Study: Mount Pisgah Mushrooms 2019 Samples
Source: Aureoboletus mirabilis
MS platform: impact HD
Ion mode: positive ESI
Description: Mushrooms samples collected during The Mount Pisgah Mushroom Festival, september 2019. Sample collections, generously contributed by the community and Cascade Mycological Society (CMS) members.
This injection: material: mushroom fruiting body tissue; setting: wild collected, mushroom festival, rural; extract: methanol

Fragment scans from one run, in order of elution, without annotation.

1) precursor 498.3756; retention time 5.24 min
intense: [236.1338	498.3755]
moderate: [237.1374	480.3648]
faint: [144.0791	481.3675]

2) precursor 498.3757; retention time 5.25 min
intense: [236.1338	498.3753]
moderate: [144.0788	237.1371	409.2858	480.3643	481.3670	496.3579]
faint: [410.2901]

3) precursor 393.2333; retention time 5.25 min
intense: [98.9562	154.9887]
moderate: [81.0401	95.0575	109.0739	391.2386]
faint: [85.0705	123.0911	155.9923	239.2206	249.1490	375.2951]

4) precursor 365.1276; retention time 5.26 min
intense: [307.2521	308.2541]
moderate: [67.0225	81.0399	91.0228	95.0563	97.0726	107.0587	109.0743	121.0759	123.0899	363.1977	365.1261]
faint: [79.0215	109.0375	122.0800	133.0592	135.0576	135.0906	149.1095	151.0896	155.0825	187.1305	192.9451	232.1968	269.1729	283.2499	363.2337]

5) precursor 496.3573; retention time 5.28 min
intense: [409.2860	410.2893]
moderate: [236.1338	393.2904	496.3573]
faint: [394.2932	411.2922]

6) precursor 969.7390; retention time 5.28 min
intense: [496.3576	497.3612]
moderate: [393.2910	409.2858	474.3743	498.3694]
faint: [410.2893]

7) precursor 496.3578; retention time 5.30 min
intense: [236.1338	409.2859]
moderate: [237.1373	393.2903	410.2895	482.3795	496.3575]
faint: [144.0791	480.3648]

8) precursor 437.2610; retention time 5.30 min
intense: [98.9562	154.9883	337.2636	339.2794	340.2830]
moderate: [81.0402	83.0562	95.0573	97.0727	107.0587	109.0745	121.0761	135.0925	149.1100	173.0009	247.2271	263.2229	265.2388	338.2675]
faint: [93.0411	123.0916	139.0885	163.1264	245.2108]

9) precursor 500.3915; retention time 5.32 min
intense: [236.1339	500.3912]
moderate: [237.1372	482.3800	498.3750]
faint: [144.0790]

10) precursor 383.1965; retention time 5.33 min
intense: [383.1967]
moderate: [267.1061	281.1243	327.1309]
faint: [93.0400	109.0746	121.0745	123.0920	131.0633	135.0565	135.0922	149.1090	159.0943	181.0612	207.0461	211.0399	225.0576	255.0641	268.1081	271.0666	282.1232	328.1387	329.1339	351.2032	381.2206	381.2495	381.2893]

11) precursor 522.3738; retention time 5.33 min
intense: [184.0545	433.2894	435.3029	475.2089]
moderate: [104.0799	124.9754	185.0580	228.9612	337.2651	339.2801	417.2887	419.3041	434.2879	436.3014	457.1995	476.2139	520.3405]
faint: [86.0668	98.9564	172.9987	301.1330	338.2664	522.3698]

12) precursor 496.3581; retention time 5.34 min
intense: [236.1339]
moderate: [154.9883	237.1374	339.2798	480.3645]
faint: [144.0791	265.2383	482.3788]
